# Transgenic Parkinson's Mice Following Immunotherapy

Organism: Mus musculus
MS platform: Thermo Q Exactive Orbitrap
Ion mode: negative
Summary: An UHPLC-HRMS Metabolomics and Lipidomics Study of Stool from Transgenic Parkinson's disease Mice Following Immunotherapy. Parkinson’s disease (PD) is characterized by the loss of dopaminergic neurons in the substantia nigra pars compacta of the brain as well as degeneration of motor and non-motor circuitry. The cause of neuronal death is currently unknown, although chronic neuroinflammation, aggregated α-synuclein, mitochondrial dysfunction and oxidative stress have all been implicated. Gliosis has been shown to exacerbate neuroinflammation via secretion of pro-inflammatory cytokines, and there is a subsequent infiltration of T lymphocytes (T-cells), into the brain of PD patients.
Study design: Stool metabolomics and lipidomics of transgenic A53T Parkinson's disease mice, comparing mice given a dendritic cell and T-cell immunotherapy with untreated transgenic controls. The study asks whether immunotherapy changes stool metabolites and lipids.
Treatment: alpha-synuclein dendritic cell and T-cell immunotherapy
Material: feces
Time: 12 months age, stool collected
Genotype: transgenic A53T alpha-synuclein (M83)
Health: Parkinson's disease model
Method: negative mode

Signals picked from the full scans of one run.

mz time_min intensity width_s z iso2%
574.163 0.32 7.6e4 2 - -
537.289 0.32 7.0e4 3 - -
497.191 0.33 2.6e6 3 1 4
383.198 0.33 1.1e6 3 1 3
285.171 0.33 5.7e5 3 1 -
427.101 0.33 4.8e5 3 1 -
369.239 0.33 4.4e5 3 1 -
355.076 0.33 3.7e5 3 1 -
608.124 0.33 3.5e5 3 1 38
206.046 0.33 3.3e5 3 1 -
225.113 0.33 2.6e5 3 1 -
220.062 0.33 2.3e5 3 1 -
604.173 0.33 2.2e5 2 1 -
501.232 0.33 2.0e5 4 1 -
229.144 0.33 1.9e5 6 - -
588.308 0.33 1.8e5 4 1 -
421.281 0.33 1.5e5 4 1 -
591.319 0.33 1.5e5 4 1 -
313.108 0.33 1.5e5 3 1 -
367.213 0.33 1.1e5 4 - -
499.216 0.33 1.1e5 4 - -
539.287 0.33 1.1e5 3 1 -
301.145 0.33 1.0e5 3 - -
283.155 0.33 1.0e5 4 - -
435.260 0.33 9.6e4 4 - -
319.130 0.33 9.0e4 4 - -
262.056 0.33 8.7e4 3 - -
469.227 0.33 8.6e4 4 - -
365.197 0.33 8.1e4 4 - -
387.239 0.33 7.5e4 5 - -
359.207 0.33 7.4e4 4 - -
347.244 0.33 7.3e4 4 - -
483.221 0.33 7.2e4 4 - -
433.245 0.33 7.0e4 4 - -
397.148 0.33 7.0e4 3 - -
411.106 0.33 2.8e6 4 1 3
271.061 0.33 1.8e6 4 1 -
452.302 0.33 6.2e5 4 1 -
269.046 0.33 5.8e5 4 1 -
297.113 0.33 4.3e5 4 1 -
465.322 0.33 3.5e5 5 1 -
511.328 0.33 3.0e5 4 1 -
227.129 0.33 3.0e5 4 1 -
359.190 0.33 2.4e5 5 1 -
343.213 0.33 2.4e5 4 1 -
368.962 0.33 1.6e5 3 - -
419.265 0.33 1.5e5 4 1 -
525.307 0.33 1.5e5 4 1 -
442.894 0.33 1.5e5 3 - -
253.050 0.33 1.3e5 4 - -
539.322 0.33 1.2e5 5 1 -
485.237 0.33 1.2e5 4 - -
425.085 0.33 1.0e5 3 - -
471.242 0.33 1.0e5 6 1 -
467.264 0.33 8.9e4 4 - -
303.135 0.33 8.6e4 3 - -
291.656 0.33 8.3e4 4 - -
519.243 0.33 7.9e4 3 - -
389.255 0.33 7.8e4 4 - -
361.223 0.33 7.3e4 4 - -
243.160 0.33 7.2e4 3 - -
520.910 0.34 2.2e7 3 1 2
656.885 0.34 2.7e6 2 1 3
498.916 0.34 7.8e5 3 1 14
792.860 0.34 4.7e5 2 1 -
452.923 0.34 3.4e5 3 - -
423.275 0.34 2.2e5 5 1 -
554.348 0.34 2.0e5 6 1 -
504.937 0.34 1.4e5 3 - -
430.928 0.34 1.3e5 3 - -
449.239 0.34 8.8e4 3 - -
506.349 0.34 8.3e4 5 1 -
248.960 0.34 3.4e7 4 1 1
384.935 0.34 1.8e7 3 1 1
204.970 0.34 4.8e5 4 - -
503.248 0.34 2.8e5 4 1 -
345.228 0.34 1.9e5 5 - -
536.884 0.34 1.8e5 3 - -
509.312 0.34 1.8e5 5 1 -
588.897 0.34 1.5e5 2 - -
405.285 0.34 1.1e5 4 1 -
786.843 0.34 8.8e4 2 - -
535.263 0.34 8.7e4 4 - -
450.286 0.34 8.7e4 4 - -
371.244 0.34 8.6e4 4 - -
373.259 0.34 8.1e4 5 - -
437.277 0.34 7.0e4 4 - -
348.954 0.35 2.2e5 7 - -
469.280 0.35 1.9e5 5 1 -
242.176 0.35 1.6e5 5 - -
549.279 0.35 1.4e5 5 1 26
377.233 0.35 1.3e5 5 1 -
463.306 0.35 1.1e5 5 - -
449.255 0.35 1.1e5 7 - -
475.267 0.36 5.4e5 5 1 6
487.253 0.36 2.4e5 4 1 -
489.269 0.36 2.2e5 4 1 -
324.218 0.36 1.7e5 6 1 -
273.171 0.36 9.6e4 4 - -
403.249 0.36 9.5e4 6 - -
565.275 0.36 8.8e4 4 1 -
494.321 0.36 8.5e4 6 - -
475.173 0.36 3.1e5 4 1 -
505.264 0.36 2.0e5 4 1 -
517.227 0.36 2.0e5 4 1 -
521.274 0.36 1.8e5 6 - -
403.270 0.36 1.5e5 5 - -
491.285 0.36 1.5e5 5 1 -
486.207 0.36 8.2e4 4 - -
287.222 0.36 7.5e4 5 - -
500.222 0.37 8.8e4 4 - -
513.344 0.37 7.1e4 6 - -
327.217 0.37 1.5e5 6 1 -
537.237 0.37 1.2e5 6 - -
356.105 0.38 1.2e6 2 1 2
331.249 0.38 4.8e5 5 - -
241.964 0.38 1.9e5 2 - -
333.938 0.38 8.6e4 4 - -
226.978 0.39 9.6e6 2 1 1
343.893 0.39 9.7e5 2 1 3
265.877 0.39 4.7e5 2 - -
292.896 0.39 2.9e5 1 - -
267.874 0.39 1.5e5 2 - -
453.285 0.39 3.5e7 5 1 5
469.912 0.39 2.9e5 5 1 -
813.552 0.39 2.0e5 5 1 -
379.249 0.39 1.8e5 5 1 -
407.280 0.40 1.2e7 6 1 -
815.568 0.40 9.8e5 5 1 16
221.082 0.40 6.5e5 5 1 -
329.233 0.40 4.4e5 6 1 -
553.210 0.40 1.8e5 5 1 14
495.296 0.40 1.7e5 6 1 -
332.252 0.40 1.0e5 5 - -
454.322 0.40 7.1e4 5 - -
451.270 0.40 3.7e6 6 1 -
405.264 0.40 1.9e6 6 1 -
520.364 0.40 2.3e5 6 1 -
248.971 0.40 1.1e5 7 - -
421.260 0.41 3.6e5 5 1 -
493.317 0.41 2.7e5 7 - -
488.237 0.41 2.0e5 5 1 -
519.258 0.41 1.0e5 5 1 -
210.884 0.41 7.4e5 10 1 76
214.879 0.41 1.3e5 10 - -
531.268 0.41 7.3e4 4 - -
535.262 0.42 8.8e4 3 1 -
520.910 0.43 1.3e7 8 1 2
315.254 0.43 4.8e5 7 1 -
374.245 0.43 1.3e5 6 1 -
249.001 0.43 7.8e4 2 - -
536.883 0.44 2.2e5 8 - -
596.323 0.44 9.0e4 11 1 -
672.859 0.44 7.4e4 7 - -
384.863 0.44 7.1e4 7 - -
656.885 0.45 2.4e6 10 1 3
420.250 0.45 2.1e5 6 - -
326.903 0.45 5.3e5 9 - -
437.291 0.46 8.7e5 7 1 5
407.169 0.46 1.3e5 6 1 -
598.853 0.46 1.1e6 7 1 -
462.878 0.46 1.0e6 8 - -
293.176 0.46 8.4e5 6 1 -
288.900 0.46 8.3e5 11 1 45
792.860 0.46 6.3e5 10 1 -
588.897 0.46 8.8e4 20 - -
520.836 0.46 8.2e4 8 - -
316.874 0.47 2.4e6 9 1 32
391.285 0.47 1.9e6 7 1 4
435.275 0.47 3.7e5 7 1 -
533.284 0.47 1.7e5 6 1 -
479.868 0.47 1.6e5 8 - -
392.895 0.47 7.2e5 9 - -
519.269 0.47 1.2e5 6 1 -
236.105 0.47 1.1e5 6 - -
540.821 0.47 1.0e5 7 1 -
387.254 0.47 9.0e4 6 - -
735.830 0.48 1.1e5 6 - -
461.881 0.48 8.1e4 10 - -
449.327 0.48 7.0e4 9 1 -
394.890 0.49 1.1e7 9 1 -
300.902 0.49 1.9e5 8 - -
463.880 0.49 1.0e5 8 - -
447.311 0.49 9.0e4 8 1 -
530.865 0.49 1.6e7 8 1 -
666.840 0.49 5.5e6 7 1 -
528.870 0.49 1.0e6 8 - -
588.824 0.49 9.3e5 7 1 34
664.845 0.49 3.5e5 7 - -
314.879 0.49 1.6e5 9 - -
938.790 0.49 1.6e5 7 1 -
726.796 0.49 1.5e5 7 1 -
596.856 0.49 7.3e4 7 - -
818.789 0.49 7.3e4 7 - -
880.758 0.49 7.2e4 6 1 -
802.815 0.50 1.9e6 6 1 -
734.827 0.50 6.9e5 7 - -
454.846 0.50 4.9e5 8 - -
724.799 0.50 4.7e5 7 - -
608.808 0.50 3.1e5 6 1 -
676.795 0.50 2.6e5 6 1 -
453.851 0.50 1.4e5 9 - -
592.836 0.50 1.4e5 7 - -
682.814 0.50 1.3e5 7 - -
718.855 0.50 1.2e5 19 - -
728.811 0.50 1.1e5 7 - -
311.223 0.50 2.1e5 9 1 -
580.813 0.50 1.8e5 6 1 31
932.773 0.50 1.1e5 7 1 -
928.835 0.50 1.1e5 19 - -
656.812 0.50 8.6e4 8 - -
864.785 0.50 7.8e4 6 - -
801.819 0.51 1.7e5 8 - -
800.820 0.51 1.4e5 7 - -
450.854 0.51 1.1e5 8 - -
600.777 0.51 8.9e4 6 - -
732.793 0.51 7.8e4 13 - -
452.849 0.52 1.5e6 8 - -
436.307 0.52 3.0e5 6 1 -
598.779 0.52 2.3e5 6 - -
725.801 0.52 7.3e4 7 - -
520.764 0.52 7.2e4 7 - -
529.868 0.52 1.3e6 12 - -
660.823 0.52 4.0e5 8 1 -
665.844 0.52 3.1e5 10 - -
796.798 0.52 2.1e5 7 - -
634.890 0.53 1.9e5 15 1 17
804.819 0.54 1.1e5 9 - -
313.238 0.55 5.5e5 13 1 -
460.917 0.55 3.1e5 12 1 -
464.838 0.55 1.6e5 209 - -
498.915 0.56 1.2e6 20 1 14
393.893 0.56 6.7e5 12 - -
542.855 0.56 1.6e5 14 - -
780.826 0.56 1.1e5 9 1 -
538.860 0.57 5.4e5 164 - -
362.940 0.57 3.2e5 23 1 -
404.881 0.57 3.2e5 47 1 67
460.844 0.57 3.0e5 211 - -
540.856 0.57 2.8e5 12 - -
462.841 0.57 2.6e5 210 - -
533.864 0.57 1.8e5 11 - -
1058.793 0.57 1.0e5 10 - -
397.888 0.57 1.0e5 9 - -
287.223 0.57 8.8e4 6 - -
326.865 0.57 3.1e5 84 1 61
342.947 0.57 2.5e5 9 - -
451.852 0.57 1.1e5 12 - -
916.800 0.57 9.4e4 9 - -
410.935 0.58 9.1e5 6 1 -
518.915 0.58 1.7e5 6 1 -
411.854 0.58 9.6e4 8 - -
382.940 0.59 2.0e6 6 1 -
402.885 0.59 6.0e5 50 - -
316.948 0.59 4.8e5 15 - -
314.952 0.59 4.1e5 10 - -
324.868 0.59 3.5e5 85 - -
711.838 0.59 1.3e5 5 - -
478.922 0.59 1.1e6 5 1 -
453.940 0.59 6.4e5 5 1 -
411.893 0.59 3.3e5 5 1 13
375.924 0.59 3.1e5 5 1 31
575.863 0.59 2.5e5 5 1 -
424.987 0.59 2.3e5 7 1 -
439.888 0.59 2.1e5 5 1 -
288.953 0.59 1.6e5 15 - -
547.868 0.59 1.4e5 5 1 38
683.843 0.59 1.3e5 5 1 57
489.871 0.59 7.0e4 7 - -
351.843 0.60 1.8e6 4 1 63
429.859 0.60 1.4e6 4 1 30
273.827 0.60 7.5e5 4 1 93
643.851 0.60 5.9e5 4 1 5
507.875 0.60 5.0e5 4 1 -
361.872 0.60 3.5e5 4 1 29
283.856 0.60 2.9e5 5 - -
333.877 0.60 2.5e5 4 - -
589.915 0.60 2.3e5 4 1 -
277.821 0.60 2.2e5 4 - -
285.853 0.60 1.9e5 4 - -
355.837 0.60 1.9e5 4 - -
349.848 0.60 1.3e5 4 - -
565.834 0.60 1.0e5 3 - -
427.864 0.60 9.3e4 4 - -
335.874 0.61 1.2e5 5 - -
310.901 0.62 2.2e5 24 - -
605.848 0.62 7.8e4 41 - -
389.270 0.63 2.5e6 7 1 -
290.949 0.63 2.9e5 19 - -
231.885 0.63 1.9e5 15 - -
396.890 0.63 6.5e5 43 - -
398.886 0.63 2.7e5 38 - -
651.360 0.63 2.6e5 7 1 10
582.880 0.63 1.0e5 19 - -
367.906 0.64 1.0e5 21 1 -
594.166 0.64 1.1e5 7 1 -
672.183 0.65 1.3e5 8 - -
643.229 0.65 1.3e5 7 - -
248.849 0.65 1.1e5 12 - -
246.852 0.66 9.1e4 12 - -
446.905 0.66 1.2e5 21 - -
439.297 0.67 2.2e5 7 1 -
294.950 0.67 1.5e5 7 - -
430.927 0.67 1.3e5 21 - -
435.893 0.67 7.2e4 12 1 -
505.278 0.67 1.4e5 7 - -
392.288 0.68 5.6e6 7 1 2
783.578 0.68 2.7e5 6 1 16
315.254 0.68 2.7e5 10 - -
280.898 0.68 8.9e4 24 - -
437.291 0.69 4.5e6 7 1 -
604.195 0.69 1.1e5 6 1 -
504.370 0.69 1.1e5 8 - -
538.354 0.69 9.1e4 8 - -
311.168 0.69 1.7e5 10 1 -
391.285 0.70 2.1e7 7 - -
228.905 0.70 7.4e5 9 - -
566.900 0.70 1.9e5 7 1 -
348.886 0.71 4.4e5 34 - -
459.273 0.71 2.6e5 7 1 -
229.905 0.71 8.4e4 8 1 -
244.900 0.71 8.2e4 7 - -
364.880 0.71 1.9e5 8 1 -
258.900 0.71 9.4e4 12 - -
371.886 0.72 8.0e4 16 - -
295.228 0.74 2.3e5 8 1 -
309.901 0.74 1.8e6 25 - -
307.906 0.74 1.0e5 22 - -
361.872 0.77 1.9e5 12 - -
214.915 0.77 1.6e5 28 - -
285.853 0.78 1.1e5 10 - -
397.833 0.78 1.0e5 11 - -
431.856 0.78 3.2e5 29 - -
475.849 0.78 1.4e5 11 - -
547.868 0.78 9.2e4 30 - -
352.846 0.78 8.9e4 29 - -
430.862 0.78 8.8e4 13 - -
427.864 0.78 7.3e4 13 - -
257.908 0.79 1.6e5 18 - -
333.877 0.79 1.4e5 11 - -
212.911 0.80 1.3e7 32 - -
210.917 0.80 6.4e5 30 1 13
213.918 0.80 4.5e5 20 1 4
375.924 0.80 2.1e5 13 1 -
271.228 0.80 8.1e4 14 - -
325.896 0.80 2.4e6 30 1 3
214.909 0.80 3.8e5 31 - -
241.914 0.80 1.3e5 23 - -
213.911 0.81 1.5e6 26 - -
429.859 0.81 1.1e6 29 - -
323.901 0.81 1.3e5 27 - -
674.781 0.81 1.1e5 10 1 12
351.843 0.84 1.7e6 29 - -
353.840 0.84 1.0e6 29 - -
273.827 0.84 6.1e5 30 - -
275.824 0.84 5.5e5 30 1 31
643.851 0.84 4.2e5 30 - -
355.837 0.84 1.6e5 29 - -
349.848 0.84 1.1e5 29 - -
325.184 0.86 1.5e5 12 1 -
298.247 0.94 3.0e5 8 - -
534.861 0.95 3.3e5 185 - -
297.243 0.97 1.5e6 8 - -
532.866 0.97 8.3e5 241 - -
362.237 0.99 7.5e4 7 1 -
279.233 1.01 8.6e4 8 - -
403.883 1.03 4.0e5 139 - -
537.860 1.07 2.2e6 191 - -
539.858 1.07 1.1e6 190 - -
401.885 1.07 9.1e5 199 - -
339.200 1.09 7.4e4 10 - -
565.834 1.10 9.3e4 30 1 -
424.928 1.15 8.8e4 29 - -
667.818 1.15 8.2e4 135 - -
388.252 1.16 1.1e5 8 - -
524.912 1.17 1.2e5 31 1 -
518.915 1.19 3.0e5 21 - -
478.922 1.19 2.8e6 20 1 2
614.898 1.20 1.2e5 13 - -
852.106 1.26 7.5e4 9 1 -
675.833 1.28 4.0e5 234 - -
674.835 1.28 2.3e5 226 - -
600.813 1.28 8.2e4 218 - -
596.818 1.31 1.6e5 215 1 83
732.793 1.31 8.5e4 25 - -
810.809 1.31 7.6e4 214 - -
809.809 1.32 7.7e4 255 - -
734.791 1.32 7.4e4 22 1 64
299.259 1.33 5.2e6 8 1 2
378.918 1.33 2.5e6 290 1 -
668.841 1.33 5.8e5 47 1 41
770.866 1.33 1.7e5 37 1 -
551.203 1.33 7.6e4 10 - -
514.893 1.33 4.1e6 298 1 2
673.835 1.33 8.4e5 234 - -
284.931 1.33 1.4e5 283 - -
676.833 1.34 1.1e5 221 - -
834.770 1.35 1.2e5 140 - -
634.891 1.35 1.7e5 336 - -
473.283 1.36 1.0e5 10 1 -
